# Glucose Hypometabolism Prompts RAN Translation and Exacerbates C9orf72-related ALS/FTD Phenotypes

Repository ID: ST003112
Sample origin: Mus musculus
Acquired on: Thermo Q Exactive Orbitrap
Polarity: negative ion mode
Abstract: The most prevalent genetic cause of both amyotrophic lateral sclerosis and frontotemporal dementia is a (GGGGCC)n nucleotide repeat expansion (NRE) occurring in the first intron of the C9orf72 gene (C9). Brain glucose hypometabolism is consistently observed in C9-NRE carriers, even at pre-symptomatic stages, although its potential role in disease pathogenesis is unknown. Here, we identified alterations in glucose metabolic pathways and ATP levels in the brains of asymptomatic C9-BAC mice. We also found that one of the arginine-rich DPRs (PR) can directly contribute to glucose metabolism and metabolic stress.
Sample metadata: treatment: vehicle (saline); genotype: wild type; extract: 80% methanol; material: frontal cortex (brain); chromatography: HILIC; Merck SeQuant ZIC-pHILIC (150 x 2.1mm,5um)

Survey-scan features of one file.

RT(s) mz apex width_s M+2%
479 231.036 1.3e5 15 -
479 300.112 6.7e4 11 -
479 179.955 3.1e4 10 -
480 187.035 2.9e5 12 -
480 71.014 2.7e5 21 -
480 925.707 1.3e5 12 -
480 186.037 8.9e4 5 -
480 310.114 7.5e4 12 -
480 223.009 3.4e4 12 -
482 207.051 2.0e5 28 -
482 185.012 1.7e5 13 -
482 123.902 1.5e5 20 -
482 114.024 1.4e5 16 -
483 262.989 1.7e5 17 -
483 211.009 9.2e4 20 -
484 126.998 1.5e5 13 -
485 198.075 7.0e4 7 -
486 372.116 7.1e4 15 -
486 139.015 6.4e4 13 -
486 152.035 4.3e4 15 -
488 208.934 1.8e5 18 -
488 170.997 1.1e5 33 -
488 217.035 1.1e5 11 -
488 228.000 1.0e5 35 -
488 348.953 7.6e4 13 -
488 383.046 7.0e4 32 -
488 247.057 6.0e4 12 -
488 340.924 3.7e4 11 -
489 194.906 9.9e4 13 -
489 256.095 8.7e4 8 -
489 232.925 7.8e4 18 -
489 210.931 7.5e4 15 -
489 125.900 6.2e4 7 -
489 313.931 4.8e4 12 -
489 182.058 3.6e4 7 -
490 175.025 1.6e5 11 -
490 215.090 1.5e5 11 -
490 365.154 1.2e5 11 -
490 88.910 1.1e5 8 -
490 174.992 9.9e4 86 -
490 154.947 8.5e4 12 -
490 283.079 7.6e4 12 -
490 310.053 6.5e4 8 -
490 256.020 4.4e4 15 -
490 286.912 4.1e4 15 -
490 640.217 3.4e4 6 -
490 236.953 3.0e4 13 -
490 92.032 2.6e4 9 -
490 254.008 1.9e4 10 -
491 275.122 2.5e5 11 -
491 311.099 2.0e5 10 -
491 364.087 1.5e5 15 -
491 338.118 1.1e5 8 -
491 174.955 7.7e4 26 -
491 313.096 7.3e4 10 -
491 446.090 5.3e4 7 -
491 558.214 5.3e4 7 -
491 143.021 4.7e4 35 -
491 499.149 4.2e4 6 -
491 565.176 3.5e4 6 -
491 318.061 3.4e4 10 -
491 283.034 3.1e4 5 -
491 233.978 3.0e4 18 -
491 116.929 3.0e4 11 -
491 104.043 2.9e4 10 -
493 135.031 1.2e5 67 -
493 143.057 1.0e5 6 -
493 153.030 9.5e4 20 -
493 196.059 6.1e4 10 -
493 125.900 5.3e4 12 -
493 242.966 2.9e4 15 -
493 165.040 2.5e4 10 -
493 141.056 2.4e4 12 -
494 283.088 1.7e5 12 -
494 417.146 1.1e5 12 -
494 235.039 7.3e4 9 -
494 161.009 5.3e4 13 -
494 409.110 4.1e4 7 -
494 240.970 4.1e4 20 -
494 390.186 3.5e4 8 -
494 229.997 3.2e4 11 -
494 380.061 2.9e4 6 -
494 390.981 2.2e4 10 -
495 249.079 5.1e4 10 -
495 196.073 4.5e4 9 -
495 297.076 2.9e4 7 -
495 427.155 2.6e4 7 -
495 284.268 2.4e4 34 -
495 381.031 2.3e4 12 -
495 273.038 2.2e4 6 -
496 127.897 3.8e4 13 -
496 257.176 3.3e4 23 -
496 138.031 2.6e4 19 -
496 299.086 2.5e4 6 -
496 391.048 2.3e4 6 -
496 161.036 2.0e4 7 -
496 119.069 1.9e4 11 -
497 211.082 1.5e5 11 -
497 140.969 3.4e4 11 -
497 199.170 2.5e4 9 -
